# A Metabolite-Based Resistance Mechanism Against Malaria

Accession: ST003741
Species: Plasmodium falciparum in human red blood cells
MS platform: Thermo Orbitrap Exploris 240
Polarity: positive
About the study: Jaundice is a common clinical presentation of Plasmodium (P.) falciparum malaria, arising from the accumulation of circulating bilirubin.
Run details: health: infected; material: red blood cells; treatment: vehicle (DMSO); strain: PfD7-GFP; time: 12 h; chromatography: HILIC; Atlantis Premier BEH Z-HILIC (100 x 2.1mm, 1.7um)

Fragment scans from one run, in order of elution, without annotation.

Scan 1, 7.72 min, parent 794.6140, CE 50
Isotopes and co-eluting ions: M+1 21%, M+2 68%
> 70 % at m/z 122.9244.
30–70 % at m/z 206.8858.
10–30 % at m/z 290.8473.

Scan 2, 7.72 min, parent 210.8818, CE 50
> 70 % at m/z 124.9237; 153.5184.

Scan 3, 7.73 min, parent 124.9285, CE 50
> 70 % at m/z 40.9612.

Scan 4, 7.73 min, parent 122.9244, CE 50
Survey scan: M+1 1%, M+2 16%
> 70 % at m/z 122.9244.
10–30 % at m/z 55.0659; 90.0612.

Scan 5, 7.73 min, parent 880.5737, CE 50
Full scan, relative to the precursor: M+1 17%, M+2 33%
> 70 % at m/z 122.9246.
30–70 % at m/z 206.8859; 290.8471.
10–30 % at m/z 124.9224; 208.8847; 292.8448.
≤ 10 % at m/z 110.0247.

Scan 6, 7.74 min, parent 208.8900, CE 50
> 70 % at m/z 124.9225.
30–70 % at m/z 122.9245.
≤ 10 % at m/z 50.3833; 54.6765; 56.0906; 65.1311; 103.1739; 104.5770; 172.8880.

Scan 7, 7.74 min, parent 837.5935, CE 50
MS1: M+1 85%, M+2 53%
> 70 % at m/z 122.9248.
30–70 % at m/z 206.8848; 281.7016; 333.6509; 801.6682.

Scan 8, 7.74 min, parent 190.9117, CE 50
> 70 % at m/z 47.7965; 84.6106; 85.9937; 86.8034; 90.9207; 124.5990; 125.2529.

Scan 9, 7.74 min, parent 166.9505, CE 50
> 70 % at m/z 43.4088; 78.5443; 93.2622; 98.6895; 146.5379.

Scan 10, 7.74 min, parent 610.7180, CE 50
> 70 % at m/z 73.5413; 95.1915; 110.3663; 122.9253; 323.5298; 356.4392.

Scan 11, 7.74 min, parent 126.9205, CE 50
> 70 % at m/z 40.9612.
10–30 % at m/z 46.5024; 50.4477; 50.8181; 65.2316; 65.3728; 69.0455; 78.4184.

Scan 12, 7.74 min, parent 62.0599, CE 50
> 70 % at m/z 44.0494.
30–70 % at m/z 62.0602.

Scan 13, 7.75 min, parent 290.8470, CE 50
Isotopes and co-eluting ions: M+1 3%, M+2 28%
> 70 % at m/z 122.9244.

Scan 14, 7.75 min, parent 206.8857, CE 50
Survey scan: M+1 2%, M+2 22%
> 70 % at m/z 122.9245.

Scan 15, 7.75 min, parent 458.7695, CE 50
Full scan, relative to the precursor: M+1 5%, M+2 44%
> 70 % at m/z 122.9244.
10–30 % at m/z 206.8858.

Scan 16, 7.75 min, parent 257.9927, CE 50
> 70 % at m/z 67.0085; 93.0510; 112.8399; 203.0992.

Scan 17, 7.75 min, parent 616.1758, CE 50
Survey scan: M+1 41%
> 70 % at m/z 616.1791.
30–70 % at m/z 497.1447; 498.1493; 557.1625.

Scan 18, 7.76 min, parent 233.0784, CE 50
> 70 % at m/z 56.1309; 58.1479; 74.7139; 132.9291.

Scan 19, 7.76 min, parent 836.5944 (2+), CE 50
> 70 % at m/z 206.8869; 213.1171.

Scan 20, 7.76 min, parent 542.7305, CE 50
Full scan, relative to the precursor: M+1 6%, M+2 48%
> 70 % at m/z 122.9245.
30–70 % at m/z 206.8858.

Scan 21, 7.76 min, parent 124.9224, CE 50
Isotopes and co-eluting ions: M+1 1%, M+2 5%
> 70 % at m/z 40.9612.

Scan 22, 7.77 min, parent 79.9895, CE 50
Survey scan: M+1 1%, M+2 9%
> 70 % at m/z 42.6671; 44.0355; 46.1251.

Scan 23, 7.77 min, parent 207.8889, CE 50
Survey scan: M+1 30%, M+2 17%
> 70 % at m/z 48.4383; 75.3279; 121.3579.

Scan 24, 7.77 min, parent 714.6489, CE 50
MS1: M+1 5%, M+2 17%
> 70 % at m/z 122.9249.
30–70 % at m/z 124.9231; 206.8864; 208.8846.
10–30 % at m/z 89.8900; 221.8198; 599.1849.

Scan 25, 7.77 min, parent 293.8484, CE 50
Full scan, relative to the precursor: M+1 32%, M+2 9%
> 70 % at m/z 67.6151; 87.1356; 94.3245; 97.1829; 100.0071; 123.9288; 124.9227; 136.3547; 168.6967; 227.6298.

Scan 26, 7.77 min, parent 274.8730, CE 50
> 70 % at m/z 122.9248.
30–70 % at m/z 63.0011; 143.9301; 171.1494; 179.1110.

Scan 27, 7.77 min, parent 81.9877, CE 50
> 70 % at m/z 40.9613.
10–30 % at m/z 42.0545.
≤ 10 % at m/z 41.0253; 50.5129.

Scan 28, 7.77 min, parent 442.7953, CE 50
> 70 % at m/z 122.9243.
30–70 % at m/z 61.0214; 79.0630; 79.9543.

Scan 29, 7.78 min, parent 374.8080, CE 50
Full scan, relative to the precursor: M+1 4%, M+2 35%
> 70 % at m/z 122.9244.
10–30 % at m/z 206.8862.
≤ 10 % at m/z 54.1729; 57.1047; 71.2453; 303.0327.

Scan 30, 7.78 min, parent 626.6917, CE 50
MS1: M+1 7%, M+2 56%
> 70 % at m/z 122.9244.
30–70 % at m/z 206.8857.
10–30 % at m/z 290.8478.
≤ 10 % at m/z 69.0166; 138.1487; 209.8445; 292.8194; 402.6971; 433.1891.

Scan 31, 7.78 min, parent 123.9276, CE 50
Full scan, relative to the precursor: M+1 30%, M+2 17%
> 70 % at m/z 52.7733; 66.1654; 70.8133; 73.1506; 86.9324; 113.1474.

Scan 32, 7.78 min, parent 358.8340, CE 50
> 70 % at m/z 64.9113; 94.8368; 126.6655; 143.5090; 293.4146; 344.5166.

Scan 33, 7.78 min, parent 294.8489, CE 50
> 70 % at m/z 124.9226.
30–70 % at m/z 126.9217.
10–30 % at m/z 122.9250; 233.1666.

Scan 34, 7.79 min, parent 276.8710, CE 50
> 70 % at m/z 64.4727; 76.1260; 93.6183.

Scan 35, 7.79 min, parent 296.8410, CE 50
> 70 % at m/z 57.0480; 194.0054; 247.0838.
30–70 % at m/z 90.7201.

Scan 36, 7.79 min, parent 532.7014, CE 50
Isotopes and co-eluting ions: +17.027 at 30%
> 70 % at m/z 112.8960.
30–70 % at m/z 61.9906; 181.1893; 342.7446.

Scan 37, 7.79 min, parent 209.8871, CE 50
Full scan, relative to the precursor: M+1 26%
> 70 % at m/z 53.4689; 71.0845; 71.4295; 91.1268.

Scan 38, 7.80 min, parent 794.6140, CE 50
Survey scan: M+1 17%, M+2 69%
> 70 % at m/z 122.9245; 206.8854.
30–70 % at m/z 290.8469.
≤ 10 % at m/z 270.9066; 369.0247; 500.4772.

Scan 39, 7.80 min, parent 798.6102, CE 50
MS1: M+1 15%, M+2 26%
> 70 % at m/z 122.9247.
30–70 % at m/z 124.9229; 206.8851; 208.8845.
10–30 % at m/z 162.0088; 165.1519; 527.4460.

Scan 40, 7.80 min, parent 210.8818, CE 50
> 70 % at m/z 83.2234; 128.0389; 132.6915; 160.4650.

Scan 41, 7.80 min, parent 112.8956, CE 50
> 70 % at m/z 70.0652; 96.0810.
30–70 % at m/z 97.0552; 112.8962.
10–30 % at m/z 69.0903.

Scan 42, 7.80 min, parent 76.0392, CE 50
> 70 % at m/z 76.0393.
30–70 % at m/z 43.0103.

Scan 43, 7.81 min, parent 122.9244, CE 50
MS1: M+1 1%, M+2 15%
> 70 % at m/z 76.0944; 122.9252.
30–70 % at m/z 80.0497.
10–30 % at m/z 96.0439.

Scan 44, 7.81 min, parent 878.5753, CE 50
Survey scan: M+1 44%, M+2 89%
> 70 % at m/z 122.9245.
30–70 % at m/z 206.8858; 290.8465.
≤ 10 % at m/z 115.0439; 266.3006; 479.2852.

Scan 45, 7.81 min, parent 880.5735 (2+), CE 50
> 70 % at m/z 206.8863; 290.8479.
30–70 % at m/z 292.8472.
10–30 % at m/z 173.0916; 208.8845; 211.4003; 364.3982; 393.3695; 636.4221.

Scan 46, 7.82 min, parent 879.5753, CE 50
> 70 % at m/z 122.9247.
30–70 % at m/z 206.8860; 290.8444.
10–30 % at m/z 137.2343; 165.4948; 168.6895.

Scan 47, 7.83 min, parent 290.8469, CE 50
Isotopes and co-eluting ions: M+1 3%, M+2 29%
> 70 % at m/z 122.9244.

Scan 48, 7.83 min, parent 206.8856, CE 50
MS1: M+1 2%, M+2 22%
> 70 % at m/z 122.9243.
10–30 % at m/z 68.6973.
≤ 10 % at m/z 81.6968; 103.2799; 127.5408; 128.0714.

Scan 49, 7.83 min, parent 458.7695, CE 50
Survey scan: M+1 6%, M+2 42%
> 70 % at m/z 122.9245.
10–30 % at m/z 206.8861.
≤ 10 % at m/z 57.9363; 71.0846; 107.8750; 238.9614; 357.4172; 447.0297.

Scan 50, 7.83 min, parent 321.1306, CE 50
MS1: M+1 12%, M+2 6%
> 70 % at m/z 54.9668; 56.4739; 74.7570; 78.0472; 124.9264; 205.6329.

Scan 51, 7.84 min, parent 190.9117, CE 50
> 70 % at m/z 50.5388; 80.9670; 167.4068.

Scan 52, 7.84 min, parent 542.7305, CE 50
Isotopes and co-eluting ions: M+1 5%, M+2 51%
> 70 % at m/z 122.9244.
30–70 % at m/z 206.8856.
≤ 10 % at m/z 62.9914; 75.0656; 91.0548; 142.1324; 195.8650; 206.8632; 290.8478.

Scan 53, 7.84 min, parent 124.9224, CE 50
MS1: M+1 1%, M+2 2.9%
> 70 % at m/z 40.9612.
10–30 % at m/z 60.0364.

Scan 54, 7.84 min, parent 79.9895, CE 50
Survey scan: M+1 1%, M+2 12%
> 70 % at m/z 42.2784; 72.9497.

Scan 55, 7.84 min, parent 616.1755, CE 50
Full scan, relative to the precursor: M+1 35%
> 70 % at m/z 616.1763.
30–70 % at m/z 497.1413; 498.1508; 557.1636.
10–30 % at m/z 483.1252.
≤ 10 % at m/z 76.0965; 79.9680; 110.8470; 292.9401; 306.1642; 434.0123; 482.1197.

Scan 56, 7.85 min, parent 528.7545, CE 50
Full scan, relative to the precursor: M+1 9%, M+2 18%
> 70 % at m/z 122.9245.
30–70 % at m/z 79.0886; 416.3121; 448.1189.

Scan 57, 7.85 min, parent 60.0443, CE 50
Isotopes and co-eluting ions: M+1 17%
> 70 % at m/z 60.0443.
30–70 % at m/z 43.0178.
≤ 10 % at m/z 42.0337.

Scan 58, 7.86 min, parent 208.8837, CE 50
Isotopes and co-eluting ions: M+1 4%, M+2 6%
> 70 % at m/z 50.0030; 64.0026; 136.0652; 175.1216.

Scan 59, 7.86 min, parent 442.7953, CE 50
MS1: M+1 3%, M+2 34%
> 70 % at m/z 122.9249.
30–70 % at m/z 74.3411; 84.2084; 100.7281; 101.7454; 105.2834; 107.5981; 127.6119.
10–30 % at m/z 51.5627.

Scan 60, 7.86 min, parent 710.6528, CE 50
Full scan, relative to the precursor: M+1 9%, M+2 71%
> 70 % at m/z 122.9248.
30–70 % at m/z 115.1374; 206.8870; 359.3730; 490.5457; 569.4524.

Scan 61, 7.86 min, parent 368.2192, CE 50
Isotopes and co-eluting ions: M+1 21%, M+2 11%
> 70 % at m/z 56.9696; 72.0927; 99.9678; 127.8454; 189.7704.

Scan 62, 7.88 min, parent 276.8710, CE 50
> 70 % at m/z 76.0384; 114.1038; 156.9732; 196.8273.

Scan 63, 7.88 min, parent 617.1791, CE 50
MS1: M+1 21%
> 70 % at m/z 499.1523; 617.1769.
30–70 % at m/z 498.1465; 558.1638.
10–30 % at m/z 295.8340; 483.1191; 497.1387.
≤ 10 % at m/z 195.1497; 256.0141; 265.9056; 315.3419.
